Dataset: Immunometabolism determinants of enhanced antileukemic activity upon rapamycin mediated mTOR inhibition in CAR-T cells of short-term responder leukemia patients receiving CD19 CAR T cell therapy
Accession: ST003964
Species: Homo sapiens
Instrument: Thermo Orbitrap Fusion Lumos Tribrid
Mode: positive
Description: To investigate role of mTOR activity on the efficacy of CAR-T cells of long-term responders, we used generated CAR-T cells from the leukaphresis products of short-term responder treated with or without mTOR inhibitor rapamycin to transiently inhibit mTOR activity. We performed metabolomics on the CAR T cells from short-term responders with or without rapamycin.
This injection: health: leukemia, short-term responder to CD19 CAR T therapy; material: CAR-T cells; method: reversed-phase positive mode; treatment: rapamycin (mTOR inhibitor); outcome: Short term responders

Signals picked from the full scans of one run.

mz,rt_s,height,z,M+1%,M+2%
281.0510,3,1.8e6,-,-,-
143.9590,3,1.8e6,-,-,-
140.9618,3,1.6e6,1,11,88
186.9810,3,1.5e6,-,-,-
100.5100,3,1.1e6,-,-,-
140.9958,3,1.0e6,-,-,-
241.8839,3,9.6e5,-,-,-
140.9513,3,9.4e5,-,-,-
201.0083,3,7.7e5,-,-,-
145.9544,3,7.0e5,-,-,-
117.9797,3,5.1e5,-,-,-
137.1325,3,4.9e5,-,-,-
163.9650,3,4.6e5,-,-,-
155.0028,3,3.5e5,-,-,-
119.0136,3,2.9e5,-,-,-
139.9879,4,1.6e6,-,-,-
223.9885,4,1.5e6,-,-,-
156.9660,4,1.5e6,-,-,-
200.9723,4,1.5e6,-,-,-
154.9669,4,1.3e6,-,-,-
131.9742,4,1.3e6,-,-,-
176.9720,4,1.1e6,-,-,-
163.9403,4,1.1e6,-,-,-
172.9774,4,1.1e6,-,-,-
287.8890,4,1.0e6,-,-,-
304.8918,4,9.7e5,-,-,-
126.9720,4,9.1e5,-,-,-
148.9770,4,8.8e5,-,-,-
117.9595,4,7.4e5,-,-,-
146.9614,4,6.7e5,-,-,-
141.9832,4,6.5e5,-,-,-
184.9610,4,6.4e5,-,-,-
303.8839,4,5.6e5,-,-,-
180.9899,4,5.6e5,-,-,-
114.9641,4,5.5e5,1,15,-
155.9745,4,5.4e5,-,-,-
193.9300,4,5.3e5,-,-,-
142.9668,4,5.0e5,-,-,-
282.9104,4,4.9e5,-,-,-
178.9908,4,4.2e5,-,-,-
129.9586,4,4.0e5,-,-,-
118.9673,4,3.8e5,-,-,-
157.9739,4,3.5e5,-,-,-
147.1128,4,3.3e5,-,-,-
137.9642,4,3.3e5,-,-,-
125.9642,4,3.1e5,-,-,-
132.0036,4,3.0e5,-,-,-
204.9668,4,2.8e5,-,-,-
153.1274,5,1.1e6,1,15,-
165.9828,5,8.1e5,-,-,-
118.9426,5,7.4e5,-,-,-
195.9935,5,6.2e5,-,-,-
111.0202,5,3.0e5,-,-,-
172.9564,5,7.2e5,-,-,-
131.9298,5,6.8e5,-,-,-
171.9930,5,5.1e5,-,-,-
140.9820,5,3.7e5,-,-,-
118.0862,6,1.1e6,-,-,-
167.9771,6,9.4e5,-,-,-
116.9662,6,6.8e5,-,-,-
131.1178,6,3.0e5,-,-,-
169.9773,6,9.3e5,-,-,-
136.0215,7,3.3e5,-,-,-
154.9903,7,1.5e6,1,5,-
137.9870,7,6.6e5,-,-,-
190.9931,7,5.8e5,-,-,-
199.9879,7,5.7e5,-,-,-
138.9860,7,4.8e5,-,-,-
141.9786,7,4.0e5,-,-,-
118.0862,8,1.2e6,-,-,-
125.9862,9,6.9e5,-,-,-
123.0804,10,5.2e5,-,-,-
139.1118,10,3.5e5,-,-,-
144.9822,10,4.4e5,-,-,-
137.1324,13,4.5e5,-,-,-
125.9862,14,7.1e5,-,-,-
141.0910,14,4.2e5,-,-,-
139.0754,15,3.7e5,-,-,-
137.1325,15,5.0e5,-,-,-
111.9683,15,3.1e5,-,-,-
153.0910,15,3.1e5,1,12,-
199.1693,15,2.9e5,-,-,-
122.0964,16,4.3e5,-,-,-
140.9821,16,3.5e5,1,12,11
123.0804,19,5.9e5,-,-,-
137.1324,19,4.7e5,-,-,-
116.9662,19,5.6e5,-,-,-
169.0859,22,6.9e5,-,-,-
137.1325,22,4.8e5,-,-,-
123.0804,24,5.9e5,-,-,-
128.9508,24,1.8e6,-,-,-
122.0964,24,4.3e5,-,-,-
141.0910,24,4.0e5,-,-,-
128.0193,25,3.0e5,-,-,-
123.0804,27,6.1e5,-,-,-
130.9664,28,1.1e6,-,-,-
140.9821,29,3.8e5,1,10,-
128.9507,30,1.7e6,-,-,-
118.0862,30,1.5e6,-,-,-
125.9862,30,8.5e5,-,-,-
329.0052,30,5.2e5,-,-,-
138.0914,30,2.8e5,-,-,-
114.9714,31,5.6e5,-,-,-
139.9633,31,4.2e5,-,-,-
217.9595,31,3.0e5,-,-,-
125.9862,32,8.0e5,-,-,-
135.9453,36,4.8e5,-,-,-
123.0804,38,5.5e5,-,-,-
128.9507,38,1.6e6,-,-,-
138.9860,38,4.6e5,-,-,-
139.9633,38,4.3e5,1,9,-
141.0910,38,3.9e5,-,-,-
140.9821,39,3.7e5,-,-,-
128.0192,42,3.9e5,-,-,-
139.0754,42,3.3e5,-,-,-
137.1325,44,5.5e5,-,-,-
118.0862,45,1.5e6,-,-,-
152.0473,46,5.2e5,-,-,-
118.9426,47,7.1e5,-,-,-
123.0804,48,5.9e5,-,-,-
116.9662,50,1.3e6,-,-,-
163.9402,50,1.2e6,-,-,-
118.9426,50,9.2e5,-,-,-
102.9702,50,3.9e5,-,-,-
107.9504,50,3.7e5,-,-,-
139.0754,50,3.2e5,-,-,-
129.0199,51,8.4e5,-,-,-
389.1117,51,4.8e5,-,-,-
132.9981,52,1.2e6,-,-,-
100.0243,52,6.2e5,-,-,-
137.1325,52,6.1e5,-,-,-
224.0634,52,3.9e5,-,-,-
375.0955,52,3.2e5,-,-,-
135.9453,52,1.6e6,-,-,-
245.2296,52,7.8e5,1,14,-
225.0608,52,3.2e5,-,-,-
149.0449,52,3.0e5,-,-,-
195.1227,53,4.9e5,-,-,-
102.9702,53,1.3e6,-,-,-
171.1492,53,3.3e5,-,-,-
143.9590,53,3.2e5,-,-,-
106.0041,54,8.0e5,1,8,-
123.0403,54,6.6e5,1,13,18
169.0459,54,3.6e5,-,-,-
152.0360,54,1.7e6,1,9,8
100.0244,54,1.6e6,1,13,16
200.9727,54,1.5e6,1,25,27
241.9997,54,1.5e6,1,24,27
146.0299,54,1.2e6,1,14,14
153.1274,54,1.1e6,-,-,-
223.9891,54,1.1e6,1,23,23
133.9990,54,6.2e5,-,-,-
249.9258,54,4.4e5,1,19,-
255.9390,54,4.0e5,-,-,-
239.9667,54,3.6e5,-,-,-
174.0248,54,3.1e5,-,-,-
218.9837,55,1.7e6,1,24,23
135.9453,55,1.6e6,-,-,-
106.0040,55,7.8e5,1,8,-
114.9876,55,7.2e5,1,15,18
216.9507,55,6.2e5,-,-,-
120.0236,55,3.0e5,-,-,-
286.9586,55,2.9e5,-,-,-
244.9469,55,2.9e5,-,-,-
158.0029,56,1.1e6,1,6,-
357.0671,56,9.9e5,-,-,-
143.9968,56,9.4e5,-,-,-
327.0081,56,5.4e5,-,-,-
263.9469,56,4.4e5,1,24,-
167.0128,56,4.0e5,-,-,-
120.9808,56,3.8e5,-,-,-
144.9611,56,3.2e5,-,-,-
142.0349,56,3.0e5,-,-,-
149.9528,56,2.9e5,-,-,-
163.9403,56,1.4e6,-,-,-
130.0079,56,5.4e5,-,-,-
131.1178,57,7.6e5,1,11,-
251.1602,57,6.4e5,-,-,-
130.0862,57,3.0e5,-,-,-
318.9375,57,2.8e5,-,-,-
204.9570,58,1.4e6,-,-,-
147.1128,58,5.5e5,-,-,-
137.1325,58,4.9e5,-,-,-
408.9195,59,1.6e6,1,17,-
340.9318,59,1.4e6,-,-,-
680.8689,59,1.2e6,-,-,-
544.8942,59,1.1e6,-,-,-
476.9067,59,1.0e6,-,-,-
140.0682,59,9.1e5,-,-,-
220.9348,59,6.6e5,-,-,-
253.9096,59,6.5e5,-,-,-
628.8579,59,5.6e5,-,-,-
612.8815,59,1.0e6,-,-,-
748.8560,59,9.6e5,-,-,-
288.9219,59,9.5e5,-,-,-
816.8437,59,8.4e5,-,-,-
424.8960,59,7.6e5,-,-,-
884.8305,59,6.4e5,-,-,-
304.8947,59,6.2e5,-,-,-
764.8326,59,5.6e5,-,-,-
733.8478,59,5.5e5,-,-,-
696.8455,59,5.4e5,-,-,-
440.8696,59,5.2e5,-,-,-
492.8833,59,5.0e5,-,-,-
356.9088,59,5.0e5,-,-,-
216.9226,59,3.5e5,-,-,-
952.8183,59,3.2e5,-,-,-
576.8442,59,2.9e5,-,-,-
560.8705,60,6.2e5,-,-,-
767.8408,60,5.8e5,-,-,-
699.8537,60,5.6e5,-,-,-
765.8373,60,4.4e5,-,-,-
665.8601,60,4.3e5,-,-,-
832.8195,60,4.0e5,-,-,-
833.8241,60,3.9e5,-,-,-
775.8287,60,3.8e5,-,-,-
780.8061,60,3.6e5,-,-,-
185.0422,60,3.2e5,-,-,-
835.8291,60,3.0e5,-,-,-
1356.7280,60,5.9e5,-,-,-
508.8568,60,4.0e5,-,-,-
793.8469,60,3.5e5,-,-,-
1220.7545,61,1.5e6,-,-,-
771.3529,61,1.4e6,-,-,-
1144.7778,61,1.3e6,-,-,-
839.3393,61,1.0e6,-,-,-
1288.7400,61,1.0e6,-,-,-
1053.4489,61,9.6e5,-,-,-
1043.3017,61,9.1e5,2,118,-
1119.2752,61,8.8e5,-,-,-
1246.7608,61,8.5e5,-,-,-
1009.3081,61,8.2e5,2,69,-
567.3905,61,6.9e5,-,-,-
1121.4354,61,6.5e5,-,-,-
1221.2555,61,6.2e5,-,-,-
1002.7981,61,6.2e5,-,-,-
1314.7471,61,5.2e5,-,-,-
1127.4301,61,5.1e5,-,-,-
1234.7434,61,5.1e5,-,-,-
157.0471,61,2.9e5,-,-,-
1178.7729,61,1.6e6,-,-,-
635.3780,61,1.5e6,-,-,-
532.8952,61,1.4e6,-,-,-
1030.7861,61,1.2e6,-,-,-
1085.2821,61,1.1e6,2,92,-
975.3147,61,9.8e5,2,143,-
1322.7343,61,9.3e5,-,-,-
1109.4229,61,9.2e5,-,-,-
1008.1242,61,9.1e5,-,-,-
968.1243,61,8.5e5,-,-,-
1153.2687,61,8.3e5,2,77,-
1154.7471,61,8.2e5,-,-,-
1187.2623,61,6.7e5,-,-,-
1111.2889,61,6.6e5,-,-,-
1398.7079,61,6.6e5,-,-,-
1145.2817,61,6.0e5,-,-,-
311.9165,61,5.9e5,-,-,-
209.0785,61,5.8e5,-,-,-
968.7916,61,5.7e5,-,-,-
178.2873,61,5.4e5,-,-,-
940.1376,61,4.9e5,-,-,-
1172.7529,61,4.4e5,-,-,-
915.3139,62,1.8e6,2,64,-
609.3712,62,1.7e6,2,73,-
1186.7609,62,1.7e6,-,-,-
1051.2878,62,1.6e6,-,-,-
540.8832,62,1.5e6,-,-,-
669.3718,62,1.5e6,-,-,-
703.3654,62,1.4e6,-,-,-
737.3592,62,1.4e6,-,-,-
1228.7400,62,1.4e6,1,51,-
949.3079,62,1.4e6,2,86,-
601.3844,62,1.3e6,-,-,-
1296.7263,62,1.3e6,1,50,-
1330.7224,62,1.2e6,-,-,-
1017.2950,62,1.2e6,2,74,-
873.3330,62,1.2e6,-,-,-
805.3466,62,1.1e6,2,50,-
575.3777,62,1.0e6,2,93,-
1254.7471,62,1.0e6,-,-,-
1104.0978,62,1.0e6,-,-,-
1127.2625,62,1.0e6,2,113,-
1364.7108,62,9.2e5,-,-,-
1064.0984,62,8.5e5,-,-,-
1132.0859,62,7.8e5,-,-,-
1177.4086,62,6.6e5,3,134,-
996.4459,62,6.5e5,-,-,-
1172.4204,62,6.3e5,-,-,-
985.4619,62,6.1e5,-,-,-
1110.0909,62,6.0e5,-,-,-
149.6192,62,6.0e5,-,-,-
506.8881,62,5.7e5,-,-,-
1240.0711,62,4.8e5,-,-,-
1202.7345,63,1.8e6,1,34,-
881.3205,63,1.8e6,2,59,-
889.3076,63,1.8e6,2,91,-
1262.7348,63,1.8e6,1,35,-
197.1009,63,1.8e6,-,-,-
1168.7418,63,1.8e6,-,-,-
1025.2811,63,1.7e6,2,87,-
821.3202,63,1.7e6,2,107,-
651.3520,63,1.7e6,-,-,-
617.3583,63,1.5e6,2,112,-
957.2946,63,1.5e6,2,114,-
983.3017,63,1.4e6,2,91,-
795.3139,63,1.4e6,2,129,-
1108.7396,63,1.3e6,1,93,-
965.2817,63,1.3e6,2,126,-
999.2756,63,1.2e6,2,123,-
897.2943,63,1.2e6,2,162,-
1149.4206,63,1.1e6,-,-,-
1093.2681,63,1.1e6,2,107,-
583.3643,63,1.1e6,-,-,-
1304.7155,63,1.0e6,1,76,-
1338.7087,63,1.0e6,-,-,-
1169.2427,63,9.5e5,-,-,-
1033.2694,63,9.0e5,2,167,-
941.3205,63,8.8e5,2,57,-
907.3272,63,8.7e5,-,-,-
556.8578,63,8.6e5,-,-,-
1013.4489,63,8.3e5,-,-,-
1086.7620,63,8.2e5,-,-,-
1161.2560,63,8.1e5,2,106,-
173.0785,63,7.3e5,-,-,-
1018.7761,63,7.3e5,-,-,-
1132.7530,63,6.8e5,-,-,-
1019.4419,63,6.6e5,-,-,-
1082.1035,63,6.6e5,-,-,-
1160.0728,63,6.3e5,-,-,-
348.9902,63,4.9e5,-,-,-
213.0746,63,4.5e5,-,-,-
632.8306,63,1.9e6,-,-,-
1210.7217,63,1.8e6,-,-,-
761.3200,63,1.7e6,2,133,-
1278.7084,63,1.6e6,-,-,-
776.7924,63,1.6e6,-,-,-
1014.7471,63,1.6e6,-,-,-
614.8106,63,1.6e6,-,-,-
878.7728,63,1.6e6,-,-,-
980.7538,63,1.6e6,-,-,-
1346.6949,63,1.5e6,-,-,-
1022.7339,63,1.5e6,-,-,-
991.2883,63,1.5e6,2,172,-
946.7594,63,1.4e6,-,-,-
1024.0980,63,1.4e6,-,-,-
548.8691,63,1.4e6,-,-,-
863.3008,63,1.4e6,2,154,-
708.8055,63,1.3e6,-,-,-
829.3072,63,1.3e6,2,100,-
742.7985,63,1.3e6,-,-,-
1176.7263,63,1.3e6,1,70,-
844.7800,63,1.3e6,-,-,-
693.3328,63,1.2e6,-,-,-
727.3265,63,1.2e6,-,-,-
532.8481,63,1.2e6,-,-,-
1236.7294,63,1.2e6,-,-,-
659.3389,63,1.1e6,2,124,-
396.8728,63,1.1e6,-,-,-
1082.7340,63,1.1e6,-,-,-
1312.7020,63,1.0e6,1,66,-
931.2879,63,1.0e6,2,171,-
1059.2751,63,9.9e5,2,142,-
1270.7226,63,9.8e5,1,59,-
1158.7096,63,9.2e5,-,-,-
1116.7289,63,9.0e5,-,-,-
625.3452,63,9.0e5,-,-,-
312.9113,63,9.0e5,-,-,-
1067.2619,63,8.9e5,2,127,-
939.2749,63,8.8e5,2,183,-
837.2943,63,8.7e5,2,134,-
1092.0860,63,8.7e5,-,-,-
181.0837,63,8.0e5,-,-,-
701.3194,63,7.9e5,-,-,-
217.1047,63,6.9e5,-,-,-
1101.2568,63,6.6e5,2,140,-
1414.6836,63,5.7e5,-,-,-
355.0577,63,4.5e5,-,-,-
478.8355,64,1.8e6,-,-,-
954.7469,64,1.7e6,-,-,-
274.8734,64,1.7e6,-,-,-
810.7859,64,1.5e6,1,46,-
546.8233,64,1.5e6,-,-,-
410.8484,64,1.5e6,-,-,-
640.8184,64,1.1e6,-,-,-
120.0032,65,1.2e6,-,-,-
177.0247,66,1.5e6,-,-,-
150.0137,66,1.3e6,-,-,-
156.0768,66,8.4e5,-,-,-
225.0348,66,6.7e5,-,-,-
537.1423,66,1.8e6,-,-,-
191.0404,66,1.7e6,-,-,-
530.1160,66,1.5e6,-,-,-
293.0255,66,1.2e6,-,-,-
292.0177,66,9.4e5,-,-,-
310.0282,66,7.2e5,-,-,-
169.9858,67,1.8e6,-,-,-
430.0665,67,1.6e6,-,-,-
515.1594,67,1.5e6,-,-,-
184.0945,67,1.4e6,-,-,-
531.1231,67,1.2e6,-,-,-
